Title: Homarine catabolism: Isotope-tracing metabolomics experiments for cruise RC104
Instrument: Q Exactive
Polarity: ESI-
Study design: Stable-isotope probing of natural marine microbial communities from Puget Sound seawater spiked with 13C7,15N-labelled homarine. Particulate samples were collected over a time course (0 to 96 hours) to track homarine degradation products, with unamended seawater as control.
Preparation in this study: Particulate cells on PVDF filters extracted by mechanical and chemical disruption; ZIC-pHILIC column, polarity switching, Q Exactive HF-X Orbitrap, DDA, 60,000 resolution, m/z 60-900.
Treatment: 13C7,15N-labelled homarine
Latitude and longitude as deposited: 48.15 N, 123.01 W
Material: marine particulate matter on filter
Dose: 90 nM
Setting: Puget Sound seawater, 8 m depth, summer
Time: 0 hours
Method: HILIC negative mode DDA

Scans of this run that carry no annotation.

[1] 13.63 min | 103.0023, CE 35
59.0126 (695); 64.0758 (83); 74.9926 (1000); 76.9900 (103)

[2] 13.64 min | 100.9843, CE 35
52.0089 (84); 56.9947 (114); 58.0286 (192); 60.9918 (104); 69.0728 (86); 70.0612 (92); 74.9926 (1000); 98.0413 (108)

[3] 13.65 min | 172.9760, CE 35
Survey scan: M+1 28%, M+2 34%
65.0132 (22); 74.9925 (500); 81.0444 (25); 90.9701 (112); 132.0556 (52); 132.9832 (1000); 133.9843 (42); 146.0350 (25); 154.9464 (102); 154.9585 (71); 172.9760 (910)

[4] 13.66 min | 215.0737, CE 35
63.9612 (8); 65.9570 (112); 66.9648 (234); 74.9926 (32); 92.0493 (31); 93.0526 (48); 132.9832 (31); 136.0227 (8); 138.0386 (24); 138.0472 (5); 139.0419 (20); 142.9963 (41); 143.0023 (6); 143.9998 (51); 144.0081 (54); 147.0999 (88); 148.9609 (151); 149.1155 (126); 158.0074 (16); 159.0108 (19); 171.0190 (16); 172.0031 (8); 174.9406 (33); 188.9535 (10); 191.9751 (10); 192.9509 (16); 192.9718 (12); 206.9514 (7); 215.0735 (1000)

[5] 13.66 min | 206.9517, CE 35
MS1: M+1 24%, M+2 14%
74.9925 (8); 132.9833 (67); 206.9519 (1000)

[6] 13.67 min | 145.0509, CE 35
74.9925 (67); 77.0133 (76); 87.8667 (66); 101.0594 (126); 110.0117 (62); 118.0400 (1000); 127.1276 (62); 145.0511 (417)

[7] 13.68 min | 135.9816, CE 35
52.0412 (44); 56.8905 (46); 63.9612 (60); 75.9934 (83); 96.0313 (57); 106.0399 (83); 118.0396 (58); 121.8352 (38); 124.1579 (47); 127.0739 (41); 133.9843 (52); 135.9816 (1000)

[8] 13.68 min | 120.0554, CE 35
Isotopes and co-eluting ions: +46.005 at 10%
75.9288 (19); 75.9653 (17); 79.0289 (49); 83.0768 (18); 90.8749 (17); 93.0332 (21); 93.0446 (23); 94.9916 (22); 96.0805 (20); 120.0555 (1000)

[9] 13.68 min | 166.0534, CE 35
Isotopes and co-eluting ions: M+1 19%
74.9926 (30); 79.9561 (444); 80.9640 (40); 82.0398 (12); 92.0402 (10); 97.0396 (9); 122.0318 (35); 124.0504 (18); 150.0076 (12); 166.0535 (1000)

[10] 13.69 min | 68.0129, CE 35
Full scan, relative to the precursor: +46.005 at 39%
50.0024 (359); 54.1083 (10); 61.4977 (14); 65.9973 (30); 68.0129 (1000)

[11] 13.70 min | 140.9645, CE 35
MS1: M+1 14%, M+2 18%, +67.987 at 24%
63.9613 (45); 74.9926 (1000); 140.9644 (22)

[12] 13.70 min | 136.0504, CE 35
63.9613 (203); 76.9901 (273); 77.0133 (165); 95.0237 (239); 96.0317 (450); 106.0396 (185); 109.0394 (171); 118.0400 (304); 127.0998 (181); 133.9838 (287); 136.0506 (1000)

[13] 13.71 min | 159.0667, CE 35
50.9823 (44); 61.9873 (48); 65.0133 (404); 69.0055 (40); 74.9925 (859); 75.9933 (63); 76.9902 (187); 78.9176 (1000); 89.0133 (49); 89.0901 (40); 90.0085 (45); 90.9701 (72); 91.0291 (60); 92.9661 (68); 93.0526 (216); 97.0646 (69); 106.0398 (539); 115.0755 (86); 118.0399 (222); 119.0478 (68); 132.0557 (388); 132.9833 (299); 134.9811 (62); 135.9816 (282); 144.0432 (40); 159.0666 (566)

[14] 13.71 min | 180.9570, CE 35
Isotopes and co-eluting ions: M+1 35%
74.0023 (26); 74.9926 (1000); 80.9154 (36); 93.0333 (245); 128.0704 (32); 137.0233 (104); 140.9644 (401); 147.0737 (29); 158.9752 (126); 175.8490 (28); 180.9569 (35)

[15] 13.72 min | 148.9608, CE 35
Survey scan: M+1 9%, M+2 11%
74.9925 (610); 75.9933 (19); 148.9609 (1000)

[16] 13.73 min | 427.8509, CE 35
76.0948 (114); 152.9270 (110); 157.8918 (110); 192.2375 (106); 208.0059 (104); 222.1542 (154); 222.1642 (172); 267.0523 (124); 335.8861 (143); 345.3941 (122); 349.9137 (1000); 378.6748 (110); 379.8781 (132); 419.8833 (418)

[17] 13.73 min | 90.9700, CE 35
50.0024 (18); 50.9228 (7); 74.9896 (87); 75.9609 (7); 85.9805 (6); 90.9701 (1000)

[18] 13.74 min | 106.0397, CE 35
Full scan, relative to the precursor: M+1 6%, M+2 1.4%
57.9532 (6); 64.0181 (107); 65.0133 (149); 79.0290 (10); 85.1040 (8); 106.0399 (1000)

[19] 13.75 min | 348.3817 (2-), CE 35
226.7318 (208); 261.4389 (238); 273.9290 (292); 274.4292 (520); 274.9279 (623); 278.4131 (288); 278.9123 (220); 283.4326 (207); 286.9046 (197); 286.9336 (272); 287.4177 (939); 287.4344 (211); 287.9178 (709); 295.9348 (197); 296.4232 (203); 296.9213 (414); 299.9068 (259); 300.4075 (235); 300.4236 (261); 304.4106 (189); 304.9268 (182); 308.9127 (314); 309.4129 (424); 309.9127 (317); 312.8955 (283); 312.9117 (469); 313.3951 (453); 313.4099 (688); 313.8976 (694); 321.9029 (294); 322.4028 (651); 322.9009 (370); 322.9334 (1000); 326.3875 (204); 334.8920 (270); 335.3933 (214)

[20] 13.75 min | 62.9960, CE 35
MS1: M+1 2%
60.9919 (6); 62.9961 (1000)

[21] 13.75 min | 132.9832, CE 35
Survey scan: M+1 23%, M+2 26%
65.0133 (7); 71.0126 (44); 72.9919 (12); 74.9926 (85); 91.0289 (8); 93.0001 (16); 115.0026 (78); 132.9833 (1000)

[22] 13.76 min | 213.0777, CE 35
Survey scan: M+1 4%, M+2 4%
63.9612 (100); 64.9691 (214); 65.9684 (13); 66.9648 (9); 91.9799 (5); 92.0494 (34); 93.0335 (5); 93.0527 (33); 134.0273 (7); 136.0428 (27); 137.0463 (19); 141.0006 (35); 142.0042 (51); 146.0968 (8); 147.0999 (75); 148.1121 (19); 149.1156 (110); 156.0116 (13); 157.0154 (22); 213.0781 (1000)

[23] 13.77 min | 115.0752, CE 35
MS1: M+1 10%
71.0127 (180); 71.0490 (132); 73.0396 (154); 74.9926 (471); 76.0920 (47); 86.9442 (49); 87.0166 (54); 87.9837 (46); 99.0509 (57); 115.0753 (1000)

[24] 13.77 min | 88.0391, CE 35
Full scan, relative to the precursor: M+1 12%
54.9989 (139); 57.6099 (140); 61.7690 (123); 64.7173 (177); 69.5484 (144); 75.4032 (127); 83.1710 (128); 85.8547 (131); 88.0392 (1000)

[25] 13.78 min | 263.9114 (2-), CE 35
60.9919 (71); 74.9925 (66); 202.9474 (254); 203.4481 (71); 211.9530 (100); 215.9375 (675); 216.4374 (194); 219.1048 (100); 224.4545 (110); 224.9424 (948); 224.9536 (134); 225.4428 (329); 226.4416 (90); 226.9411 (73); 228.9268 (342); 229.4269 (124); 237.4223 (70); 237.9323 (1000); 238.4331 (342); 246.9370 (122); 250.4124 (140); 250.4351 (98); 250.9098 (221); 250.9221 (786); 250.9343 (119); 251.4223 (373); 259.4277 (108); 259.9272 (300); 260.4276 (137); 263.9114 (304); 272.4178 (144); 272.9164 (133); 279.2972 (64); 281.9193 (87); 307.9004 (74); 321.4833 (67)

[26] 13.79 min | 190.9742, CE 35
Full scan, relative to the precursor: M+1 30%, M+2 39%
74.9926 (5); 90.9701 (13); 132.9832 (18); 150.9582 (9); 164.9385 (27); 190.9741 (1000)

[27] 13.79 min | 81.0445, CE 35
63.8948 (11); 64.0180 (55); 65.0133 (168); 78.9578 (32); 81.0446 (1000)

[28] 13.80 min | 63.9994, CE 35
63.9612 (37); 63.9914 (1000); 63.9994 (268)

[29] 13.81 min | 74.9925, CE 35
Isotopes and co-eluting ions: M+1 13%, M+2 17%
74.9926 (1000)

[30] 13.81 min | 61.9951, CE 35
61.9872 (1000); 61.9952 (274)
